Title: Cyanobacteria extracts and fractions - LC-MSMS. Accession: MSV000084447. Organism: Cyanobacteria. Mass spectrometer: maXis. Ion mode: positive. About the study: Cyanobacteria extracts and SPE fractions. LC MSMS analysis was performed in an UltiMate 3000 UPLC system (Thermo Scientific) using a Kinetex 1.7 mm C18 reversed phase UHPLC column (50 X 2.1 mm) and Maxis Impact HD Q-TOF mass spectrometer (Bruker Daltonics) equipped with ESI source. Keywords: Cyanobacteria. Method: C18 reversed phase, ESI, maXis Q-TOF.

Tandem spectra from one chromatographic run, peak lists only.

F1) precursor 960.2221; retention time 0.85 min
peak	m/z (Th)	height
1	339.1854	63
2	340.1873	16
3	341.1978	33
4	342.2020	9
5	343.2127	4
6	357.1933	13
7	359.2094	6
8	622.0381	5
9	644.0108	100
10	645.0150	17
11	680.0135	3

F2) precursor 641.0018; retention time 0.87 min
peak	m/z (Th)	height
1	339.1805	14
2	437.8830	14
3	602.0266	100
4	622.0414	19

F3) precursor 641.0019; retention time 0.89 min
peak	m/z (Th)	height
1	327.2238	18
2	508.8623	16
3	538.0001	19
4	582.0143	15
5	602.0220	100
6	603.0256	20
7	622.0227	32
8	641.0092	16

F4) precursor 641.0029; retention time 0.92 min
peak	m/z (Th)	height
1	327.2148	16
2	493.9338	13
3	506.7956	13
4	602.0203	100
5	603.0391	12
6	640.9999	14

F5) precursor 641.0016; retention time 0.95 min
peak	m/z (Th)	height
1	325.2066	10
2	602.0305	100
3	603.0175	21
4	638.1553	12

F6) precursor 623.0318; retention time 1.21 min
peak	m/z (Th)	height
1	289.9310	7
2	331.9438	10
3	351.9500	7
4	393.9638	18
5	413.9709	12
6	415.9661	11
7	455.9827	17
8	457.9783	5
9	475.9886	20
10	477.9856	30
11	540.0036	84
12	541.0067	9
13	558.0148	31
14	623.0319	100

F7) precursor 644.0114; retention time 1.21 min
peak	m/z (Th)	height
1	206.9115	8
2	421.7781	5
3	518.0029	9
4	562.0012	6
5	582.0192	8
6	602.0228	37
7	603.0254	5
8	639.9795	7
9	644.0101	100

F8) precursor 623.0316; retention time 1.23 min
peak	m/z (Th)	height
1	289.9303	5
2	331.9443	9
3	351.9508	8
4	393.9638	20
5	413.9701	13
6	415.9660	12
7	455.9822	16
8	457.9794	5
9	475.9891	18
10	477.9854	33
11	540.0034	89
12	541.0048	10
13	558.0160	27
14	623.0319	100

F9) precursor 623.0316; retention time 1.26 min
peak	m/z (Th)	height
1	289.9300	5
2	331.9438	8
3	351.9510	8
4	393.9637	16
5	413.9697	12
6	415.9666	11
7	455.9827	14
8	457.9786	5
9	475.9895	20
10	477.9846	31
11	540.0032	82
12	541.0069	9
13	558.0144	25
14	623.0314	100

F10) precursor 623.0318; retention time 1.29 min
peak	m/z (Th)	height
1	289.9302	7
2	331.9443	10
3	351.9504	8
4	393.9636	20
5	413.9706	11
6	415.9662	10
7	455.9825	17
8	457.9795	5
9	475.9893	19
10	477.9851	34
11	540.0042	82
12	541.0062	8
13	558.0150	26
14	623.0317	100

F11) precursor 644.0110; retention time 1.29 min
peak	m/z (Th)	height
1	158.9396	7
2	344.8852	4
3	517.9964	9
4	582.0167	6
5	602.0254	25
6	603.0309	6
7	622.0226	5
8	637.9706	4
9	644.0096	100

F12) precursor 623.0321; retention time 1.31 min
peak	m/z (Th)	height
1	289.9313	6
2	331.9427	11
3	351.9502	8
4	393.9637	20
5	413.9699	15
6	415.9646	13
7	455.9836	18
8	457.9788	6
9	475.9890	21
10	477.9853	34
11	540.0038	93
12	541.0053	11
13	558.0151	30
14	623.0314	100

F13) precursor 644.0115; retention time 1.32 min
peak	m/z (Th)	height
1	188.9049	4
2	333.8976	4
3	435.9730	4
4	540.0148	7
5	602.0255	31
6	622.0324	6
7	644.0106	100

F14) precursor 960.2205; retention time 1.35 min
peak	m/z (Th)	height
1	158.9406	3
2	337.1660	4
3	339.1830	82
4	340.1878	19
5	341.1983	31
6	342.1941	5
7	357.1966	9
8	622.0312	4
9	644.0104	100
10	645.0118	15
11	646.0055	4

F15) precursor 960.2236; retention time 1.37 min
peak	m/z (Th)	height
1	158.9404	3
2	339.1830	70
3	340.1859	14
4	341.1996	22
5	342.2043	5
6	343.2072	5
7	357.1947	13
8	358.1965	4
9	644.0115	100
10	645.0110	12

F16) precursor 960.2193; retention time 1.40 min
peak	m/z (Th)	height
1	226.9327	3
2	339.1837	58
3	340.1858	15
4	341.2001	34
5	342.2074	10
6	343.2069	5
7	357.1913	12
8	622.0208	4
9	644.0092	100
10	645.0101	18
11	646.0148	5

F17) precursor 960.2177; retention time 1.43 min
peak	m/z (Th)	height
1	339.1815	39
2	340.1896	19
3	341.1975	18
4	342.2021	8
5	357.1941	11
6	622.0247	4
7	644.0081	100
8	645.0174	16

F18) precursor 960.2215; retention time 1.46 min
peak	m/z (Th)	height
1	337.1615	5
2	339.1826	50
3	340.1924	18
4	341.1991	41
5	342.2056	5
6	343.2085	6
7	357.1927	11
8	622.0320	5
9	644.0095	100
10	645.0160	18
11	646.0005	5

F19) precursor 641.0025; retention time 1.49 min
peak	m/z (Th)	height
1	300.9112	20
2	325.1998	21
3	357.1926	16
4	540.0089	16
5	582.0281	17
6	602.0209	100
7	602.7965	16
8	603.0385	18
9	622.0215	36
10	632.0127	16
11	641.0096	33

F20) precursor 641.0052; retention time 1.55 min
peak	m/z (Th)	height
1	325.2258	9
2	602.0215	100
3	622.0386	11

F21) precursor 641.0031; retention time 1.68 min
peak	m/z (Th)	height
1	540.0018	11
2	557.9534	11
3	602.0233	100
4	603.0162	24
5	622.0294	12
6	641.0023	29

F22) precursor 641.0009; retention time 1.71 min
peak	m/z (Th)	height
1	582.0232	17
2	602.0186	100
3	622.0286	32
4	632.0200	14

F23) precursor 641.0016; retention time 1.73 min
peak	m/z (Th)	height
1	334.9733	9
2	536.2624	11
3	540.0167	11
4	602.0223	100
5	622.0281	15

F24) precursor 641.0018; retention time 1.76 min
peak	m/z (Th)	height
1	292.8755	17
2	298.8837	16
3	325.1999	30
4	412.7801	15
5	454.8154	14
6	518.0037	18
7	602.0244	100
8	622.0370	22

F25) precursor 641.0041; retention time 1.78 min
peak	m/z (Th)	height
1	240.9590	14
2	325.1993	20
3	342.8904	13
4	366.8730	13
5	484.8289	14
6	540.9391	13
7	602.0267	100
8	622.0245	17

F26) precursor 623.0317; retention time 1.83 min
peak	m/z (Th)	height
1	289.9296	5
2	331.9438	9
3	351.9518	7
4	393.9630	20
5	413.9710	11
6	415.9663	12
7	455.9829	17
8	457.9789	5
9	475.9895	18
10	477.9853	34
11	540.0035	87
12	541.0074	10
13	558.0151	27
14	623.0317	100

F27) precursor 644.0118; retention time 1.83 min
peak	m/z (Th)	height
1	267.1042	6
2	406.9619	6
3	519.0118	7
4	602.0273	24
5	603.0168	6
6	622.0192	8
7	644.0123	100

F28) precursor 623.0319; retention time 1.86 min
peak	m/z (Th)	height
1	289.9307	6
2	331.9438	10
3	351.9496	7
4	393.9633	18
5	413.9704	13
6	415.9669	12
7	455.9823	15
8	457.9781	5
9	475.9888	19
10	477.9856	31
11	540.0038	82
12	541.0049	8
13	558.0140	29
14	623.0319	100

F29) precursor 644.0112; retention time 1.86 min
peak	m/z (Th)	height
1	435.8470	5
2	582.0175	7
3	602.0242	44
4	603.0200	11
5	619.9703	9
6	622.0262	12
7	644.0114	100

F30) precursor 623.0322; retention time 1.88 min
peak	m/z (Th)	height
1	289.9306	6
2	331.9436	8
3	351.9517	5
4	393.9626	19
5	413.9709	10
6	415.9669	11
7	455.9831	16
8	457.9784	5
9	475.9889	18
10	477.9852	30
11	540.0041	80
12	541.0058	9
13	558.0147	29
14	623.0316	100

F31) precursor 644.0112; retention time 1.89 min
peak	m/z (Th)	height
1	212.9394	4
2	327.2199	7
3	331.9412	5
4	355.1902	5
5	467.9371	5
6	477.9790	4
7	500.8040	5
8	518.0111	5
9	582.0136	4
10	599.9785	4
11	602.0212	22
12	622.0244	12
13	644.0137	100

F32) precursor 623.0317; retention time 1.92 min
peak	m/z (Th)	height
1	289.9292	5
2	331.9432	7
3	351.9510	8
4	393.9631	15
5	413.9709	10
6	415.9649	10
7	455.9843	13
8	457.9772	5
9	475.9898	15
10	477.9857	31
11	540.0039	84
12	541.0068	9
13	558.0154	27
14	623.0325	100

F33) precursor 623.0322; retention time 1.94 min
peak	m/z (Th)	height
1	289.9318	6
2	331.9447	11
3	351.9524	7
4	393.9633	22
5	413.9709	15
6	415.9650	13
7	455.9824	17
8	457.9792	7
9	475.9893	21
10	477.9854	31
11	540.0046	83
12	541.0052	10
13	558.0154	28
14	623.0319	100

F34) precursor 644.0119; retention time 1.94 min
peak	m/z (Th)	height
1	327.2212	8
2	341.2076	5
3	481.7878	4
4	517.9881	4
5	602.0205	42
6	603.0264	6
7	622.0295	11
8	623.0312	4
9	644.0115	100

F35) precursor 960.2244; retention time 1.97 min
peak	m/z (Th)	height
1	158.9393	4
2	339.1817	41
3	340.1881	10
4	341.1976	37
5	342.2035	6
6	357.1930	4
7	359.2087	3
8	622.0342	4
9	644.0146	100
10	645.0116	12

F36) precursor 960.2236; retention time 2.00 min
peak	m/z (Th)	height
1	158.9412	5
2	339.1827	68
3	340.1852	16
4	341.1990	30
5	342.1983	6
6	343.2202	9
7	357.1927	13
8	358.2008	5
9	543.0864	3
10	622.0322	4
11	644.0129	100
12	645.0110	18

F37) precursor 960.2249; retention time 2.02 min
peak	m/z (Th)	height
1	245.1002	4
2	339.1824	74
3	340.1873	10
4	341.1999	28
5	342.2023	12
6	343.2045	6
7	344.2149	4
8	345.2303	4
9	357.1926	12
10	622.0429	9
11	644.0074	100
12	645.0146	15
13	788.9818	4

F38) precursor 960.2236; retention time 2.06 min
peak	m/z (Th)	height
1	337.0794	4
2	339.1848	83
3	340.1892	11
4	341.1990	26
5	342.2014	7
6	343.2169	6
7	357.1963	6
8	622.0280	5
9	644.0109	100
10	645.0065	18
11	646.0172	4

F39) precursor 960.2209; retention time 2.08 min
peak	m/z (Th)	height
1	339.1848	67
2	340.1856	10
3	341.1976	31
4	342.2006	5
5	344.2198	3
6	357.1983	5
7	622.0201	5
8	644.0121	100
9	645.0181	22

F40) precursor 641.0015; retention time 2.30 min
peak	m/z (Th)	height
1	326.2003	12
2	339.1864	12
3	357.1997	12
4	461.8320	12
5	504.8927	14
6	521.9913	14
7	552.4287	12
8	602.0242	100
9	603.0257	25
10	622.0381	16

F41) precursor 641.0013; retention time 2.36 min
peak	m/z (Th)	height
1	323.1887	11
2	339.1833	13
3	540.0010	13
4	602.0200	100
5	603.0309	18
6	622.0308	29

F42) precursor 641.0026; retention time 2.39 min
peak	m/z (Th)	height
1	325.1980	25
2	412.1235	23
3	434.8603	22
4	602.0250	100
5	603.0215	49
6	622.0343	37

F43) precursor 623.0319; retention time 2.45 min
peak	m/z (Th)	height
1	289.9320	6
2	331.9441	9
3	351.9510	7
4	393.9629	19
5	413.9699	11
6	415.9656	10
7	455.9823	19
8	457.9777	5
9	475.9883	22
10	477.9844	31
11	540.0038	87
12	541.0060	10
13	558.0146	26
14	623.0312	100

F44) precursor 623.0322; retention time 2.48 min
peak	m/z (Th)	height
1	289.9304	5
2	331.9427	9
3	351.9506	6
4	393.9630	16
5	413.9706	12
6	415.9648	11
7	455.9825	14
8	457.9787	5
9	475.9883	18
10	477.9851	32
11	540.0041	77
12	541.0046	9
13	558.0142	26
14	623.0322	100

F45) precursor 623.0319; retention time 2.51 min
peak	m/z (Th)	height
1	289.9313	5
2	331.9442	10
3	351.9503	5
4	393.9636	17
5	413.9709	11
6	415.9661	10
7	455.9822	17
8	457.9774	5
9	475.9897	19
10	477.9855	32
11	540.0040	82
12	541.0059	9
13	558.0149	25
14	623.0318	100

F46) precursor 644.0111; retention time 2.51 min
peak	m/z (Th)	height
1	236.9049	4
2	327.2198	7
3	339.1815	5
4	474.8494	4
5	602.0262	34
6	622.0467	6
7	644.0105	100

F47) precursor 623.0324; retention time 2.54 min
peak	m/z (Th)	height
1	289.9311	5
2	331.9432	11
3	351.9508	7
4	393.9629	20
5	413.9702	12
6	415.9662	11
7	455.9830	18
8	457.9777	6
9	475.9889	18
10	477.9854	30
11	540.0037	85
12	541.0085	9
13	558.0153	28
14	623.0319	100

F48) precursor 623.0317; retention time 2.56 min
peak	m/z (Th)	height
1	289.9312	5
2	331.9436	9
3	351.9511	7
4	393.9628	18
5	413.9704	11
6	415.9654	11
7	455.9828	14
8	457.9773	5
9	475.9895	17
10	477.9851	30
11	540.0035	78
12	541.0066	11
13	558.0162	29
14	623.0313	100

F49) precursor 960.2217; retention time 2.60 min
peak	m/z (Th)	height
1	323.1917	4
2	339.1834	52
3	340.1882	27
4	341.1989	38
5	342.2028	13
6	343.2182	5
7	355.1837	4
8	357.1987	11
9	358.1996	3
10	486.8633	4
11	622.0294	5
12	644.0088	100
13	645.0133	22

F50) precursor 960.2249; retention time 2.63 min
peak	m/z (Th)	height
1	337.1813	3
2	339.1818	58
3	340.1849	9
4	341.1988	32
5	342.1997	4
6	357.1908	13
7	644.0115	100
8	645.0099	10

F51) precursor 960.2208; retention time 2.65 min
peak	m/z (Th)	height
1	337.1696	7
2	339.1810	91
3	340.1898	15
4	341.1989	41
5	342.2023	21
6	343.2190	11
7	357.1951	13
8	584.8319	5
9	622.0346	8
10	644.0104	100
11	645.0192	17

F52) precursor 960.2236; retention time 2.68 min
peak	m/z (Th)	height
1	278.1310	3
2	339.1832	47
3	340.1860	18
4	341.2021	28
5	343.2099	8
6	357.1920	10
7	358.1990	3
8	644.0134	100
9	645.0176	13

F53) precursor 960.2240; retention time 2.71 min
peak	m/z (Th)	height
1	339.1832	56
2	340.1894	15
3	341.1996	19
4	343.2078	12
5	357.2010	7
6	600.8010	4
7	622.0259	6
8	644.0088	100
9	645.0168	15

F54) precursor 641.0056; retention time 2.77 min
peak	m/z (Th)	height
1	341.1585	22
2	456.8524	21
3	540.0067	26
4	602.0218	100
5	622.0272	47

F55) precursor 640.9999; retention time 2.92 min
peak	m/z (Th)	height
1	309.0602	20
2	582.0392	19
3	602.0221	100
4	603.0293	20
5	616.8007	37
6	622.0406	20
7	641.0043	44

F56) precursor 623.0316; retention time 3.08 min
peak	m/z (Th)	height
1	289.9312	5
2	331.9442	9
3	351.9509	6
4	393.9638	21
5	413.9706	11
6	415.9658	10
7	455.9821	15
8	457.9779	5
9	475.9883	16
10	477.9857	30
11	540.0035	78
12	541.0046	10
13	558.0159	29
14	623.0320	100

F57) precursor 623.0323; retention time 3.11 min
peak	m/z (Th)	height
1	289.9318	6
2	331.9438	9
3	351.9517	6
4	393.9629	18
5	413.9703	12
6	415.9656	11
7	455.9824	17
8	457.9789	4
9	475.9900	20
10	477.9848	29
11	540.0031	80
12	541.0070	11
13	558.0150	28
14	623.0313	100

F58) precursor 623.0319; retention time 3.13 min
peak	m/z (Th)	height
1	289.9314	6
2	331.9428	8
3	351.9503	6
4	393.9634	18
5	413.9710	12
6	415.9667	10
7	455.9819	15
8	457.9778	6
9	475.9901	19
10	477.9857	30
11	540.0037	82
12	541.0080	8
13	558.0151	26
14	623.0316	100

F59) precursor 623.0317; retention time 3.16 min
peak	m/z (Th)	height
1	289.9298	6
2	331.9444	9
3	351.9516	7
4	393.9633	18
5	413.9698	13
6	415.9661	11
7	455.9833	18
8	457.9807	5
9	475.9890	15
10	477.9845	30
11	540.0040	85
12	541.0074	9
13	558.0150	27
14	623.0317	100

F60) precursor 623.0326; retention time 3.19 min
peak	m/z (Th)	height
1	289.9310	6
2	331.9442	11
3	351.9502	8
4	393.9633	19
5	413.9695	13
6	415.9663	13
7	455.9822	17
8	457.9799	6
9	475.9905	20
10	477.9849	32
11	540.0038	88
12	541.0054	11
13	558.0147	28
14	623.0322	100

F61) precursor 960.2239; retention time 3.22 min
peak	m/z (Th)	height
1	158.9425	8
2	200.9394	5
3	337.1701	5
4	339.1834	82
5	340.1832	20
6	341.1957	45
7	342.2045	7
8	357.1913	13
9	398.8953	5
10	644.0142	100
11	645.0090	13
12	692.7307	5
13	799.1769	5
14	846.5951	5

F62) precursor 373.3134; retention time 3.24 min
peak	m/z (Th)	height
1	247.9137	3
2	314.2730	100
3	315.2772	19
4	373.3135	26

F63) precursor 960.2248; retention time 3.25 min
peak	m/z (Th)	height
1	224.0193	5
2	339.1830	72
3	340.1874	27
4	341.1994	30
5	342.2010	14
6	343.2144	6
7	357.1935	10
8	517.1312	5
9	622.0345	9
10	644.0116	100
11	645.0157	15

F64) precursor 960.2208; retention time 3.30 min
peak	m/z (Th)	height
1	337.1612	6
2	339.1839	54
3	340.1905	17
4	341.1986	44
5	622.0262	10
6	644.0103	100
7	645.0127	9
8	838.8891	6

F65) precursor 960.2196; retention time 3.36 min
peak	m/z (Th)	height
1	158.9420	5
2	339.1855	60
3	340.1858	14
4	341.1971	30
5	342.2007	9
6	357.1996	16
7	437.3459	5
8	640.7931	5
9	643.9393	5
10	644.0107	100
11	645.0125	20

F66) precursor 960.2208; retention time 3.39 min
peak	m/z (Th)	height
1	80.9180	4
2	339.1477	6
3	339.1851	49
4	340.1926	14
5	341.1998	29
6	342.1987	11
7	357.1965	5
8	644.0130	100
9	645.0183	12

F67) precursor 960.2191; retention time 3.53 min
peak	m/z (Th)	height
1	339.1833	60
2	340.1871	11
3	341.1986	11
4	342.2123	12
5	343.2163	9
6	357.2020	8
7	644.0112	100
8	645.0119	9
9	765.7643	5

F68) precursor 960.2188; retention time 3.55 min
peak	m/z (Th)	height
1	339.1856	38
2	340.1842	18
3	341.1977	24
4	357.1945	16
5	574.8295	5
6	644.0114	100
7	645.0174	14

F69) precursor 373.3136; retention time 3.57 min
peak	m/z (Th)	height
1	100.9431	4
2	162.8928	3
3	247.9174	4
4	272.2272	3
5	283.9568	3
6	297.9782	6
7	311.9384	6
8	313.9308	4
9	314.2724	100
10	315.2741	21
11	316.2792	5
12	333.9378	3
13	373.3121	29

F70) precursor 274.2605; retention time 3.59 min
peak	m/z (Th)	height
1	84.9296	4
2	88.0455	11
3	97.9623	3
4	99.9580	7
5	102.0625	3
6	106.0585	5
7	112.9645	3
8	158.9074	6
9	174.8814	3
10	176.9224	3
11	228.9455	4
12	230.2377	4
13	256.2475	12
14	274.2600	100

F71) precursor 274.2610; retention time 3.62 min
peak	m/z (Th)	height
1	70.0339	5
2	84.9293	5
3	88.0470	8
4	102.0636	4
5	106.0573	6
6	117.9694	3
7	158.9061	3
8	162.8987	3
9	170.9344	2
10	176.9183	3
11	212.2194	5
12	256.2507	23
13	257.2505	4
14	274.2597	100

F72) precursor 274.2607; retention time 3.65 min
peak	m/z (Th)	height
1	84.9310	7
2	88.0488	6
3	95.0571	4
4	99.9607	10
5	102.0639	4
6	106.0582	11
7	130.9808	4
8	158.9046	8
9	170.9398	4
10	194.9286	4
11	230.2305	7
12	254.2364	4
13	256.2502	12
14	274.2605	100

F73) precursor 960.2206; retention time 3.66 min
peak	m/z (Th)	height
1	226.9389	5
2	339.1853	54
3	340.1829	15
4	341.1973	24
5	644.0118	100
6	645.0139	20

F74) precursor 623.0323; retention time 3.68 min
peak	m/z (Th)	height
1	289.9320	5
2	331.9442	10
3	351.9527	8
4	393.9635	18
5	413.9701	13
6	415.9652	11
7	455.9824	17
8	457.9777	5
9	475.9903	18
10	477.9857	31
11	540.0039	84
12	541.0057	9
13	558.0149	28
14	623.0316	100

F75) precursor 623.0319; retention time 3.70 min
peak	m/z (Th)	height
1	289.9302	6
2	331.9440	10
3	351.9499	8
4	393.9634	22
5	413.9702	12
6	415.9661	15
7	455.9822	17
8	457.9789	5
9	475.9887	20
10	477.9855	31
11	540.0040	87
12	541.0060	10
13	558.0143	26
14	623.0313	100

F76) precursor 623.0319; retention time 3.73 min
peak	m/z (Th)	height
1	289.9310	6
2	331.9443	9
3	351.9523	7
4	393.9635	16
5	413.9704	14
6	415.9663	11
7	455.9829	19
8	457.9794	5
9	475.9900	20
10	477.9848	32
11	540.0042	82
12	541.0052	9
13	558.0151	29
14	623.0319	100

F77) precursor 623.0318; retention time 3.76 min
peak	m/z (Th)	height
1	289.9312	6
2	331.9443	10
3	351.9506	7
4	393.9630	19
5	413.9713	11
6	415.9652	11
7	455.9819	15
8	457.9783	5
9	475.9900	19
10	477.9855	30
11	540.0040	83
12	541.0062	9
13	558.0155	28
14	623.0320	100

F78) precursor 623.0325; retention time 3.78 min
peak	m/z (Th)	height
1	289.9312	6
2	331.9434	8
3	351.9498	7
4	393.9630	18
5	413.9710	10
6	415.9659	12
7	455.9832	17
8	457.9778	5
9	475.9889	17
10	477.9849	31
11	540.0034	79
12	541.0054	8
13	558.0140	25
14	623.0317	100

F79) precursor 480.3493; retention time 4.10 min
peak	m/z (Th)	height
1	188.8960	7
2	248.9093	6
3	256.2499	7
4	282.2649	42
5	283.2652	16
6	300.2798	31
7	301.2809	11
8	318.2888	100
9	319.2942	25
10	320.2997	9
11	426.3194	7
12	444.3297	16
13	462.3310	6
14	480.3493	28

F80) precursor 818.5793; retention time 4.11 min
peak	m/z (Th)	height
1	114.0652	28
2	142.0632	100
3	143.0641	9
4	196.1148	23
5	227.1579	20
6	255.1557	30
7	256.1590	5
8	340.2481	42
9	341.2531	16
10	453.3377	94
11	454.3388	24
12	566.4257	79
13	567.4310	28
14	568.4232	5

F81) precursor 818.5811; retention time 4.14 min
peak	m/z (Th)	height
1	114.0657	20
2	142.0629	100
3	143.0660	11
4	196.1161	19
5	227.1609	12
6	255.1562	29
7	340.2497	52
8	341.2552	17
9	453.3397	75
10	454.3418	15
11	455.3483	6
12	566.4260	69
13	567.4271	32
14	622.0283	7

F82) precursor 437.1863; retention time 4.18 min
peak	m/z (Th)	height
1	90.9465	5
2	236.9035	5
3	282.8506	7
4	437.1874	100

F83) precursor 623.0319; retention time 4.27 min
peak	m/z (Th)	height
1	289.9328	4
2	331.9431	8
3	351.9506	6
4	393.9628	19
5	413.9701	11
6	415.9666	12
7	455.9825	16
8	457.9796	6
9	475.9894	20
10	477.9847	30
11	540.0042	79
12	541.0068	8
13	558.0141	25
14	623.0321	100

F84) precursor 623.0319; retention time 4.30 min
peak	m/z (Th)	height
1	289.9313	6
2	331.9449	9
3	351.9497	6
4	353.9474	5
5	393.9640	17
6	413.9695	11
7	415.9661	12
8	455.9838	14
9	475.9898	18
10	477.9856	30
11	540.0037	84
12	541.0076	11
13	558.0145	27
14	623.0315	100

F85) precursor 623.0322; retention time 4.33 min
peak	m/z (Th)	height
1	289.9311	6
2	331.9442	12
3	351.9525	8
4	393.9629	17
5	413.9703	11
6	415.9659	12
7	455.9809	16
8	457.9778	6
9	475.9883	20
10	477.9850	35
11	540.0040	88
12	541.0056	10
13	558.0146	28
14	623.0316	100

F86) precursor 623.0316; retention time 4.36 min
peak	m/z (Th)	height
1	289.9308	6
2	331.9438	9
3	351.9506	6
4	393.9635	21
5	413.9697	13
6	415.9664	12
7	455.9818	18
8	457.9793	5
9	475.9898	19
10	477.9854	32
11	540.0029	85
12	541.0053	10
13	558.0152	29
14	623.0318	100

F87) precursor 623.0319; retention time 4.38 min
peak	m/z (Th)	height
1	289.9305	7
2	331.9438	8
3	351.9516	7
4	393.9634	19
5	413.9708	12
6	415.9658	12
7	455.9825	14
8	457.9783	5
9	475.9899	17
10	477.9842	31
11	540.0041	82
12	541.0060	9
13	558.0160	24
14	623.0314	100

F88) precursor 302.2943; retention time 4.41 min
peak	m/z (Th)	height
1	88.0462	6
2	102.0643	3
3	106.0589	11
4	107.0584	3
5	130.9776	5
6	148.9915	3
7	157.0819	5
8	159.0919	3
9	194.9143	2
10	201.1075	3
11	258.2623	3
12	284.2852	9
13	285.2908	3
14	302.2928	100

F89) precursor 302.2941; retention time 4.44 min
peak	m/z (Th)	height
1	70.0324	4
2	88.0469	7
3	102.0614	5
4	105.0432	5
5	106.0613	11
6	107.0591	4
7	109.0740	4
8	130.9774	7
9	145.0790	3
10	150.9852	6
11	167.0021	3
12	200.0882	3
13	284.2817	18
14	302.2917	100

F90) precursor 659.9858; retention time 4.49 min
peak	m/z (Th)	height
1	121.0764	19
2	145.0778	17
3	147.0938	14
4	149.0732	27
5	165.0685	16
6	197.1104	20
7	203.1227	20
8	221.1369	38
9	286.1812	36
10	287.1838	13
11	377.2419	14
12	565.3509	23
13	657.4175	100
14	658.4211	55

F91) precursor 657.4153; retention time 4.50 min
peak	m/z (Th)	height
1	149.0732	26
2	157.0793	13
3	165.0728	12
4	195.0984	12
5	203.1242	18
6	207.1190	13
7	221.1357	32
8	285.1696	11
9	286.1794	33
10	287.1830	12
11	378.2449	17
12	565.3492	32
13	566.3583	12
14	657.4177	100
